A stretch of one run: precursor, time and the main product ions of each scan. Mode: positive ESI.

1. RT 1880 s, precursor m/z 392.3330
255.232 100
256.241 16
116.053 12
109.110 8
377.322 7
172.105 6
390.333 6
136.070 4
344.153 4
112.037 4

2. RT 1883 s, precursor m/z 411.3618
411.356 100
409.328 64
107.029 8
131.091 7
301.132 7
143.161 6
339.086 6
373.292 6
393.340 6
95.077 6
270.031 6
361.175 6
301.270 5
265.181 5
287.123 5
278.220 4
298.330 4
368.218 4
302.202 4
409.118 4
261.112 4
371.284 4

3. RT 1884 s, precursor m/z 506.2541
506.257 100
116.057 29
385.206 28
504.404 22
294.151 17
109.097 17
382.214 17
384.190 15
423.300 14
356.203 13
105.069 12
473.267 11
130.142 10
503.299 10
172.114 10
390.011 10
270.190 9
387.188 9
309.070 8
404.177 8
295.310 8
131.163 8

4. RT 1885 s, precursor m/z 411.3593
409.321 100
92.052 10
265.198 9
350.693 8
393.393 8
409.129 7
263.205 7
314.227 7
335.236 7
374.345 7
380.254 7
354.228 7
336.145 7
357.323 6
393.202 6
339.120 6
350.932 6
368.171 6
378.083 6
333.337 5
374.034 5
395.309 5

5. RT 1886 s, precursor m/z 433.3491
283.266 100
415.258 77
277.223 64
431.332 51
431.172 46
295.231 46
418.335 36
296.222 35
365.309 33
399.333 33
105.058 27
347.284 27
278.209 25
309.237 25
355.196 25
111.095 24
403.198 22
393.288 21
362.230 21
346.235 20
307.194 20
381.351 19

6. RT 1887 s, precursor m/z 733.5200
733.522 100
133.082 36
369.371 30
311.334 27
313.309 25
725.007 24
725.507 22
731.545 20
427.410 17
295.687 17
363.788 17
385.799 16
357.341 14
309.195 12
370.376 11
341.775 10
317.697 10
727.977 10
353.230 9
364.281 8
358.326 8
314.303 8

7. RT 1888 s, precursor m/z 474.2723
105.068 100
472.365 34
471.344 25
426.275 24
459.293 13
319.102 12
270.023 12
103.047 10
443.307 10
394.354 10
108.079 10
368.215 10
382.197 9
158.051 9
261.141 9
359.157 9
97.103 9
362.212 8
131.072 8
412.253 8
413.317 8
322.220 8

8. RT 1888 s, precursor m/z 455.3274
455.334 100
453.324 6
315.198 4
423.329 4
358.361 4
409.225 4
377.335 3
134.082 3
421.082 3
319.234 3
271.158 3
395.186 3
402.291 3
357.148 3
265.174 3
274.155 3
309.217 3
302.299 2
187.197 2
266.136 2
342.289 2
279.177 2

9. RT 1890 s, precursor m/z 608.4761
309.278 100
355.068 83
356.073 26
310.281 25
591.439 16
299.057 16
608.470 13
285.008 12
281.049 8
415.036 7
357.068 6
297.275 5
489.064 5
373.081 5
592.453 4

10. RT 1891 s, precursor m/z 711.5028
299.259 100
523.477 50
711.504 39
357.329 34
573.416 26
319.754 22
133.082 22
389.295 20
659.468 20
709.132 19
283.259 18
313.306 17
117.089 16
343.259 14
363.793 14
295.692 14
447.325 14
317.692 14
703.465 14
592.422 13
320.253 12
309.198 12

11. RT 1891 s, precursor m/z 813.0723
273.185 100
423.312 66
721.735 66
777.481 62
302.733 61
505.320 59
366.761 57
626.884 57
331.237 56
459.382 54
354.220 53
283.295 52
558.433 52
370.359 51
513.371 50
291.214 49
482.858 49
679.523 49
424.289 47
799.574 47
95.079 46
270.699 46

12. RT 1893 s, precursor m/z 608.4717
309.277 100
310.280 25
355.069 24
591.442 15
608.469 8
356.066 8
299.057 6
285.009 4

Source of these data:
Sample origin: Bacteria (unidentified marine isolate)
Acquired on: micrOTOF-Q II
Sample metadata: method: C18 reverse phase, ESI positive, micrOTOF-Q II; medium: A1 liquid medium; extract: ethyl acetate; insecticidal activity class: C; material: bacterial culture extract
Project: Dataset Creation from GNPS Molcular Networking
